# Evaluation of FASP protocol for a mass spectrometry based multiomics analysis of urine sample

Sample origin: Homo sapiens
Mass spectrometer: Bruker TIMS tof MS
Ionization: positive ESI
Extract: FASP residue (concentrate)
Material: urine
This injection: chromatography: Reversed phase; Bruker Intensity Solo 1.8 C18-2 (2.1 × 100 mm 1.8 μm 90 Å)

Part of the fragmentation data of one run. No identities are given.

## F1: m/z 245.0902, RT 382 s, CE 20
41.0387 35
42.0342 26
43.0176 19
44.0496 100
45.0529 24
53.0385 16
55.0539 32
56.0495 31
57.0569 22
59.0728 12
60.0441 19
60.0528 16
60.0801 16
69.0709 44
70.0281 23
85.0286 15
86.0966 95
122.0588 12
180.1376 18
187.0981 15
192.1394 24
210.1498 20

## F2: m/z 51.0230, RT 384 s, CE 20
43.9942 92
51.0224 100

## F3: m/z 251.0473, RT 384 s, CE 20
41.0382 80
42.0336 40
43.0180 61
55.0542 20
58.9947 42
61.0111 31
65.0384 19
69.0335 17
70.0268 45
76.0209 27
88.0401 48
108.0802 17
116.0469 17
120.0447 31
130.0283 15
135.3804 17
147.0549 100
148.1114 24
149.0649 15
191.0371 18
205.0470 28
223.1480 16

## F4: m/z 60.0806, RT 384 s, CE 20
44.0527 100

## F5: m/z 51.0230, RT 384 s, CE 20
50.0144 100
51.0189 47

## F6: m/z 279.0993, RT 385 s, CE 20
42.0329 30
43.0184 41
44.0491 73
45.0331 100
54.0340 41
55.9336 57
58.0657 30
61.0100 85
68.9985 37
129.0573 36
131.0505 39
141.0657 34
149.0746 38
185.5706 35
191.0366 83
192.0697 29
201.0433 29
232.1156 31
232.1343 37
233.1014 41
235.1058 33
235.1429 32

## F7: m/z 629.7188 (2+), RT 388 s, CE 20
41.0382 28
44.0491 75
70.0661 64
73.0848 26
74.0045 55
86.0964 48
134.0591 31
136.0758 31
185.0529 27
251.1021 29
293.6920 31
511.1918 29
525.1882 33
547.1870 31
589.7128 52
598.7175 76
603.2855 27
620.7158 100
621.2140 47
629.7167 28
1016.3542 30
1051.8795 28

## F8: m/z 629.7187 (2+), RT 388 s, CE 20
43.0166 21
44.0493 38
70.0654 34
74.0050 21
86.0967 27
112.0864 21
129.1012 38
136.0750 100
148.0598 74
181.0589 36
227.0647 32
440.1376 19
486.0540 23
533.1909 27
591.7951 21
591.9008 25
598.7176 20
599.7197 20
620.7161 21
632.5743 23
687.0752 20
731.6129 19

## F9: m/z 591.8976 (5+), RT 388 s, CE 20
41.0388 36
44.0497 49
72.0805 48
86.0954 59
178.1312 25
185.1629 51
186.1661 25
195.0782 25
199.1797 47
213.1581 94
626.0352 31
630.2883 30
658.3150 28
686.3296 50
686.5840 100
686.8339 38
754.0154 25
797.0430 29
828.0312 25
839.3863 57
839.7167 63
877.4137 51

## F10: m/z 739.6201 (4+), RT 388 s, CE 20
86.0964 24
110.0704 12
129.0666 8
132.0742 8
185.1621 16
187.1434 8
199.1825 13
213.1586 21
215.1026 7
266.1262 7
275.1531 7
317.0746 8
454.2249 8
484.1850 7
686.5729 7
694.4069 8
737.9774 8
739.6186 100
771.3049 8
877.4164 12
877.7503 12
947.7974 11

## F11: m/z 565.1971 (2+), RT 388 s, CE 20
44.0490 88
70.0674 53
86.0973 38
136.0770 69
177.0529 23
181.0604 67
227.0661 38
251.1022 50
279.1011 26
390.1052 23
391.0976 30
434.1577 39
443.1630 27
469.1508 28
477.6565 60
505.9992 33
520.1990 28
525.1956 27
534.1948 36
534.6996 100
556.1939 49
556.6920 30

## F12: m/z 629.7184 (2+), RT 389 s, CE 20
44.0501 48
70.0646 37
74.0060 60
86.0970 28
112.0867 35
128.0699 33
136.0749 100
137.0784 48
148.0594 47
155.0814 22
181.0585 23
199.0685 17
203.0655 19
210.1594 18
321.1769 19
534.1954 24
598.7198 32
599.2197 42
607.7142 22
620.7150 65
621.2172 57
621.7172 20

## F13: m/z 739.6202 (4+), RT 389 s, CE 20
44.0488 5
56.0485 6
70.0643 9
86.0969 15
111.0722 6
185.1639 20
213.1589 20
326.2479 5
556.2094 6
608.7912 5
651.0732 6
672.3361 5
686.8373 8
710.6776 5
735.6179 7
739.6188 100
741.3606 5
772.2427 6
915.1125 9
915.4470 10
915.7769 9
916.1096 8

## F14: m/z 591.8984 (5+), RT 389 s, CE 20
44.0495 50
56.0488 24
72.0811 43
84.0437 18
86.0958 68
110.0703 24
185.1649 100
186.1682 26
199.1800 65
213.1579 31
227.1756 19
229.1557 26
658.0615 36
686.3358 42
686.5828 43
687.0828 22
753.6807 17
754.0121 22
839.3834 19
839.7188 33
840.0524 34
877.4201 19

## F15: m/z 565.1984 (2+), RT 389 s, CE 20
44.0501 76
56.0489 15
70.0662 16
86.0964 31
88.0388 15
136.0757 57
181.0614 23
251.1017 22
303.1427 17
309.0911 15
419.1707 24
444.1687 26
477.6561 24
499.6497 17
534.1959 100
534.6993 28
535.2001 24
535.7007 24
556.1846 16
556.6929 30
885.3184 15
904.3264 20

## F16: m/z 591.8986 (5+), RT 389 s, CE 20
44.0494 58
69.0692 39
70.0654 74
86.0958 100
110.0703 86
185.1630 73
199.1797 36
213.1579 79
227.1744 43
682.0759 32
686.3328 62
686.5840 57
687.3327 45
753.6847 45
791.0302 45
833.7144 39
839.3807 79
839.7147 48
840.0526 56
877.0800 31
877.4148 32
877.7496 37

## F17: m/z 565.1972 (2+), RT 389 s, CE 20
44.0493 100
70.0647 30
112.0857 24
136.0752 51
153.0656 19
155.0805 33
181.0584 44
227.0673 28
251.1000 21
304.1492 19
391.0996 36
434.1571 20
443.1645 34
477.6537 30
490.6411 26
499.6505 22
525.6920 18
533.1876 27
534.1984 69
534.6970 41
556.1940 26
905.3212 22

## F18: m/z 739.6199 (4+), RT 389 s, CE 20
56.0487 11
57.0329 9
86.0971 33
87.0984 8
110.0709 18
185.1635 15
199.1805 16
213.1587 26
240.0990 7
249.0985 9
322.1859 10
332.0021 8
337.1047 7
705.6973 8
733.0595 8
737.3365 8
739.6212 100
797.0327 11
840.0541 9
877.4096 25
915.1063 22
915.4417 15

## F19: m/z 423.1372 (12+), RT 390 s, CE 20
41.0390 26
56.0463 30
66.0462 32
73.0284 29
104.0590 27
120.0803 100
130.0659 31
134.0738 27
154.0860 30
162.0876 29
165.0907 52
167.1056 36
213.1234 36
222.0939 26
223.1043 35
246.1138 28
247.1132 28
247.1480 37
249.1121 28
249.1282 40
288.0682 54
1123.2534 31

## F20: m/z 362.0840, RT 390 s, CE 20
43.0175 30
43.0540 19
44.0498 37
55.0542 44
61.0395 23
84.0449 24
85.0298 29
123.0798 17
130.0624 18
143.1059 19
151.0765 20
151.1101 17
161.1065 24
167.1049 27
181.0106 23
186.0540 100
186.1189 17
187.0610 23
190.0461 17
284.1541 16
286.1373 19
362.0837 24

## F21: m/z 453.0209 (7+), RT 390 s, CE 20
55.0538 87
56.0494 45
70.0643 100
72.0810 53
119.0476 36
162.0547 30
162.0674 30
170.1163 31
228.1328 42
276.1240 39
277.1655 69
278.1556 49
280.1164 33
299.1400 44
331.0116 32
565.6622 32
570.3240 37
586.2707 31
635.0879 32
657.3641 30
741.4485 34
799.4602 50

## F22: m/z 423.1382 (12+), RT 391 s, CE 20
43.0182 29
44.0494 32
60.0451 28
84.0458 30
110.0674 26
120.0806 100
121.0854 23
136.0767 46
148.0763 25
158.0791 26
160.0734 26
169.0726 22
181.0575 31
190.0615 30
193.0926 28
246.1242 22
247.1056 32
248.1242 23
275.1376 26
288.0731 38
425.1871 26
495.1437 23

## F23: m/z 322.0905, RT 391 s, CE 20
43.0177 100
43.0534 46
67.0413 45
69.0315 36
70.0639 47
71.0599 52
72.9430 37
92.0586 48
117.0695 40
119.0476 39
127.0560 40
143.0608 44
158.0585 37
159.0679 38
161.0472 54
162.0756 38
174.0773 39
177.0785 36
188.0695 65
189.1047 38
193.1075 40
229.0959 46

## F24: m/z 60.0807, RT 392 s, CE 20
58.9943 100

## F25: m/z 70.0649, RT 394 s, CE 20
44.0504 47
70.0639 100

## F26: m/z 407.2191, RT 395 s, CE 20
41.0391 8
42.0339 7
55.0175 12
55.0552 9
57.0332 13
57.0691 8
60.0811 14
60.0919 8
85.0287 18
97.0640 9
125.0953 9
150.0514 8
152.0676 7
172.0369 8
195.1372 9
213.1183 8
222.0877 9
227.1275 23
229.0394 8
230.1147 10
231.1116 12
407.2187 100

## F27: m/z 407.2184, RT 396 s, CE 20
45.0329 17
46.0635 11
55.0172 17
55.0536 16
55.9348 13
56.0478 11
60.0434 17
60.0805 15
70.0661 14
73.0839 10
85.0283 25
93.0690 11
99.0278 10
127.0872 15
147.1163 11
227.1261 13
231.0606 15
231.1141 25
232.0953 11
233.0795 15
328.1189 10
407.2197 100

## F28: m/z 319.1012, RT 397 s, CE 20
41.0390 15
43.0177 49
43.0541 14
45.0335 17
53.0383 8
55.0163 12
57.0334 43
58.0656 8
60.0812 15
69.0703 12
71.0123 11
71.0478 8
73.0290 9
85.0284 11
101.0223 14
135.0804 9
139.1134 10
141.0188 15
143.0699 100
144.0731 10
185.0792 9
241.1439 16

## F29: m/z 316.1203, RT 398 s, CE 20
41.0388 13
43.0198 10
44.0492 11
45.0337 11
54.0107 8
55.0539 18
60.0810 15
67.0554 9
69.0328 7
85.0283 66
97.0273 16
111.1152 8
125.0226 36
126.0268 26
142.1596 11
207.0834 8
209.0437 100
210.0470 23
212.1094 13
241.1412 23
257.0461 13
316.1186 31

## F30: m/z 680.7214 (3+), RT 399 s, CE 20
41.0388 16
44.0494 13
55.0537 16
61.0398 12
72.0791 16
86.0964 15
145.0613 20
214.0794 13
218.0589 14
239.1457 12
267.1402 13
424.1828 12
520.5161 12
571.8015 12
610.9506 12
634.4410 20
679.1710 15
680.7219 100
728.4654 21
757.9442 13
799.9577 13
958.9780 12

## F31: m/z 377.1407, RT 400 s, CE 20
44.0495 5
45.0324 4
55.0552 3
70.0644 8
71.0861 3
72.0808 7
81.0694 4
95.0166 5
130.0668 5
141.1017 3
153.1264 3
166.0873 3
166.0927 3
167.1064 5
200.0698 4
202.0847 4
205.0962 8
224.1654 3
233.0902 4
319.1341 9
325.0818 3
377.1414 100

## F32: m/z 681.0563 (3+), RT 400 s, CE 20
55.0170 8
70.0655 25
159.1114 8
162.0531 9
184.1066 6
187.1072 8
198.0882 6
272.0276 6
320.1243 7
443.7248 6
445.8871 7
461.1722 8
584.3885 8
613.8741 9
632.6976 7
671.4153 7
675.0484 6
676.3480 7
677.4631 6
681.0544 100
735.4948 6
739.8540 6

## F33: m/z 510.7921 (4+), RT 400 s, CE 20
44.0493 26
60.0439 100
86.0966 35
120.0800 15
127.0854 15
145.0622 18
200.8227 14
228.1369 16
229.1326 15
232.0903 16
307.7010 24
318.6328 15
336.2146 15
450.6581 14
465.7335 14
498.7843 15
570.6694 23
571.0002 19
571.3086 15
614.3949 15
619.8223 18
798.9615 21

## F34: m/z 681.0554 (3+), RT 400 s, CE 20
43.0168 8
60.0445 9
115.0849 7
130.0498 8
145.0591 23
155.0809 18
174.1334 7
184.1520 9
211.1588 8
214.0846 10
220.0966 9
225.1284 9
232.0907 19
243.1387 11
516.2685 9
614.3834 9
632.7244 8
641.9510 11
681.0536 100
685.3780 10
742.4460 8
855.4946 8

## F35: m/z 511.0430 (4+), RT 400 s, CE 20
60.0438 100
70.0646 49
86.0973 26
110.0723 32
116.0703 32
145.0615 50
150.0881 25
159.1113 36
167.1167 24
198.1204 22
214.0792 23
232.0505 23
244.0927 23
245.0959 20
258.1547 20
461.6180 20
470.2794 21
571.3405 38
615.3936 26
616.2918 20
671.4161 22
799.9498 21

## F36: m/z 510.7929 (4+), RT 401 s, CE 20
45.0443 32
57.0345 30
60.0446 100
71.0678 32
72.0814 43
121.0656 29
145.0600 59
149.0728 33
159.1116 60
185.1639 34
195.0888 38
232.0947 42
260.1474 28
307.7052 33
334.1300 28
464.1682 40
498.2865 31
534.3010 39
564.9977 45
570.6696 28
570.7047 33
798.9594 49

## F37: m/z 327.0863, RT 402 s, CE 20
41.0385 43
42.0336 56
43.0175 53
45.0335 72
57.0332 60
58.0653 33
60.0801 73
67.0543 53
70.0653 54
71.0873 34
85.0286 87
91.0524 44
106.0643 48
109.1022 28
134.0464 39
134.0584 39
137.0949 38
144.0990 27
152.0713 100
165.0903 72
208.0293 30
311.1719 34

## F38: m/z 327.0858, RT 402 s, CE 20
41.0381 22
44.0497 25
45.0143 30
45.0334 44
57.0685 21
60.0806 79
61.0399 24
70.0653 55
79.0554 41
85.0276 100
91.0541 21
119.0853 35
134.0589 60
143.0817 25
149.0951 48
151.0019 25
152.0704 85
165.0905 40
182.0486 38
201.0922 27
208.0294 60
280.1133 25

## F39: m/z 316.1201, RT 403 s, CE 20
42.0333 4
43.0173 7
44.0498 8
52.0305 5
55.0545 3
56.0499 4
57.0337 17
58.0659 4
59.0726 4
60.0807 28
79.0172 5
85.0280 35
97.0279 5
125.0230 44
141.0557 5
155.1063 4
173.0271 5
209.0437 100
210.0481 12
241.1405 4
257.0481 27
316.1202 39

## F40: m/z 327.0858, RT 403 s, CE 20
43.0176 48
44.0211 25
55.0175 36
55.0535 42
57.0324 52
59.0491 33
60.0804 40
70.0659 98
84.0805 38
85.0271 76
89.8018 33
134.0452 89
134.0603 54
147.0797 23
152.0702 100
165.0204 31
167.0181 23
182.0482 71
184.0443 26
192.0629 23
208.0282 38
310.1859 24

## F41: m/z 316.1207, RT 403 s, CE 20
43.0181 37
43.0542 19
44.0498 13
45.0334 17
55.0435 12
55.0550 16
57.0334 34
59.0718 22
60.0804 80
61.0389 15
67.0541 30
85.0286 16
97.0284 27
108.0202 12
109.0989 42
125.0223 67
128.0535 15
141.0548 17
144.1036 18
209.0434 100
210.0477 24
257.0452 26

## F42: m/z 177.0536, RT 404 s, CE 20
41.0411 81
41.9349 14
50.4894 14
51.0232 77
52.0306 86
53.0428 75
58.9938 78
63.0226 100
65.0424 70
78.0457 59
79.0513 75
91.0541 77
107.7892 14
110.5183 14
145.0286 77
163.0390 50

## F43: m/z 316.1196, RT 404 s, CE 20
41.0387 29
42.0336 22
43.0175 61
52.0321 18
55.0544 31
57.0326 49
58.0646 25
60.0814 59
67.0528 50
69.0685 29
72.9376 17
85.0275 100
109.1013 53
110.1049 36
125.0220 76
126.0908 22
127.1110 20
133.0751 18
143.0852 20
209.0443 83
241.1432 28
257.0464 30

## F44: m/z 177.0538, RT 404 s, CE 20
41.0422 63
45.0333 75
50.0282 66
53.0394 58
55.0180 59
64.0244 58
65.0371 61
74.4661 12
91.0508 100
91.5512 28
137.0588 47
159.1058 43
177.0556 54

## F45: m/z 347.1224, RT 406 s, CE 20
43.0185 26
43.0542 26
44.0490 28
57.0698 17
72.0811 17
81.0687 24
129.0681 14
146.0720 15
154.0648 23
164.0707 16
197.1277 14
199.0825 21
231.1099 15
240.1024 17
241.0975 25
284.0912 18
286.1051 18
287.0992 16
301.1163 29
319.1295 22
329.1139 18
347.1231 100

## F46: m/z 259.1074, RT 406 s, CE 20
43.0175 18
53.0402 12
55.0181 9
55.0544 12
57.0335 9
60.0804 10
67.0546 13
70.0364 10
81.0339 14
81.0723 12
84.0843 9
85.0284 100
86.0317 15
91.0538 14
110.0580 9
115.0751 9
120.0789 18
121.0643 20
138.0911 10
139.0388 10
186.0893 11
189.6347 9

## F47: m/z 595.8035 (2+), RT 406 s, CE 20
43.0176 38
44.0478 36
59.7316 33
70.0662 78
113.0689 31
120.0799 100
130.0477 34
144.1325 28
169.0981 33
191.1158 29
203.0694 35
219.1478 46
232.1302 28
248.1229 94
398.2065 40
407.1017 29
416.2148 63
515.4871 31
520.1574 33
536.1909 29
568.6379 36
588.0309 34

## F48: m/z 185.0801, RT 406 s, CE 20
41.0396 91
42.0346 23
43.0174 23
44.0491 92
51.0233 22
53.0415 29
57.0723 30
67.0531 36
70.0704 28
82.0630 36
86.0966 23
89.4267 5
97.0273 9
98.0592 24
109.0286 100
115.0514 40
132.9787 12
133.0278 5

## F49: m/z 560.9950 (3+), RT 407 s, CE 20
55.0532 20
60.0435 16
70.0651 42
71.0767 15
72.0810 41
86.0962 45
127.0872 18
185.1653 41
186.1677 21
213.1609 15
227.1141 16
380.8774 14
560.9880 15
570.3339 16
613.3683 17
613.8640 18
727.3986 21
734.9100 100
735.4124 77
735.9193 35
791.4551 25
791.9481 18

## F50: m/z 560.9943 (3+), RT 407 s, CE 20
55.0543 14
70.0646 18
72.0812 34
74.0604 10
86.0959 49
115.0848 14
127.0875 10
130.0496 10
180.0993 13
185.1636 29
211.1419 10
213.1603 17
486.3082 10
487.3012 12
513.2849 21
543.3233 22
677.9008 14
734.9125 88
735.4142 100
735.9136 33
791.4463 23
791.9544 27

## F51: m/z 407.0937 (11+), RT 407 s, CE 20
45.0334 13
57.0328 22
61.0398 15
71.0131 16
72.0784 13
98.0312 13
136.0724 17
137.0959 15
165.9704 11
177.0514 22
177.0737 12
177.1643 17
195.1377 13
225.5979 12
230.0489 19
230.0653 14
231.0611 100
288.1430 11
329.1557 13
334.1534 12
407.0972 58
459.1835 16

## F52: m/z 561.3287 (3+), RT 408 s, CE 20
70.0659 7
72.0808 38
86.0964 22
133.0593 8
185.1642 44
186.1679 10
213.1605 23
214.1584 7
486.3012 11
513.2856 7
543.3239 17
561.3314 21
677.3942 11
677.9062 7
726.9052 8
734.9126 100
735.4135 65
735.9147 42
736.9223 11
770.4497 7
791.4557 19
791.9528 11

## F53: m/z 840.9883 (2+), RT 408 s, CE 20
70.0647 6
84.0462 4
129.1034 6
175.1186 9
204.0855 5
213.1630 7
278.1644 5
310.1742 10
428.0909 6
469.2800 5
677.3998 6
677.8883 5
749.5593 4
752.9281 5
791.4480 5
833.8209 6
839.4297 8
840.9886 100
842.4910 19
842.5804 5
842.9851 5
926.2186 4

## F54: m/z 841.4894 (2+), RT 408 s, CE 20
70.0676 4
129.1037 4
175.1172 4
185.1635 4
229.1171 3
274.0903 3
298.1313 3
310.1762 5
340.6888 3
668.8844 3
677.3943 4
677.8977 7
699.3803 4
753.9343 3
785.8688 3
792.7254 3
794.3338 4
832.4871 3
839.4325 4
841.4888 100
842.9979 4
843.5375 3

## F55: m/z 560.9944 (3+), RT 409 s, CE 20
72.0802 25
86.0960 19
127.0852 9
133.0603 15
155.0815 10
175.1175 11
185.1644 59
186.1660 12
213.1591 23
272.1668 9
486.3011 16
513.2906 10
543.3239 18
677.3984 20
677.9007 15
726.4006 13
734.9127 100
735.4134 100
735.9142 37
770.4491 12
791.4528 12
791.9554 10

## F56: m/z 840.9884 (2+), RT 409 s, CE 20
72.0807 3
114.0880 3
175.1191 8
185.1632 9
188.1027 3
213.1254 5
259.1415 6
357.1735 3
543.3247 3
569.2722 3
677.3696 3
677.3970 9
677.8992 4
678.4002 5
771.4454 4
833.9253 3
839.4295 4
840.9865 100
842.4898 13
842.9640 3
842.9937 4
883.5287 3

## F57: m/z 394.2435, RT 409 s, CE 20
45.0335 39
45.0536 36
55.0555 44
65.0385 40
70.0665 63
98.0932 40
110.0690 80
117.0561 38
136.0864 71
136.0956 38
180.1003 45
182.1846 51
184.1177 63
201.0990 38
206.1526 42
217.0975 100
218.0816 55
219.0751 46
219.1040 42
220.1081 92
235.1557 55
263.1482 83

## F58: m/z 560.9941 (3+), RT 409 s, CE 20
72.0804 26
115.0857 9
183.1477 9
185.1641 68
186.1677 9
213.1588 37
244.0923 8
486.3037 20
513.2844 10
543.3246 12
544.3239 10
560.9968 11
613.8763 10
677.4003 14
677.8996 21
734.9132 100
735.4116 88
735.9162 37
736.4165 9
791.4559 19
791.9550 17
792.4575 11

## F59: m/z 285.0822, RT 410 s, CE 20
43.0175 57
45.0333 89
53.0381 100
56.0502 63
59.0507 40
70.0653 43
70.0801 45
71.0704 48
73.0286 90
91.0525 50
105.9956 70
121.0647 75
123.0421 40
142.1615 46
148.0635 48
149.0593 46
155.0356 46
170.0612 62
173.0752 40
193.1009 45
233.1148 39
285.0844 97

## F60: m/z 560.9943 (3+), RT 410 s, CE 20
72.0803 8
86.0963 19
127.0847 9
129.1016 8
175.1181 17
185.1644 59
213.1592 24
227.0653 7
227.1126 8
244.0938 10
272.1659 10
486.3011 21
543.3223 26
677.4003 20
677.8990 10
678.4020 8
726.4006 11
734.9128 100
735.4133 78
735.9130 33
791.4558 31
791.9517 13

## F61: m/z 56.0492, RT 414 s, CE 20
54.0871 22
56.0487 100

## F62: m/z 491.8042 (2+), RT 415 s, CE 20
72.0861 60
101.0353 56
139.9996 42
167.0833 32
175.1176 40
192.1035 32
210.1864 37
226.1044 35
228.1360 31
229.0620 41
229.1011 34
299.1360 33
316.1520 35
327.2021 63
376.1577 33
411.5096 40
448.1891 31
493.3099 34
506.1964 39
543.3230 80
544.3247 73
770.4529 100

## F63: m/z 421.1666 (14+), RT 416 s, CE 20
61.0286 12
92.0571 10
107.0857 10
145.0771 6
190.0858 9
228.1035 5
230.7549 6
233.1891 7
243.1362 15
246.1108 18
247.1422 8
248.1313 8
289.1844 7
298.1780 7
305.1604 14
332.0967 6
349.1781 9
356.2055 7
360.0836 9
375.1749 7
421.1665 100
423.1741 11
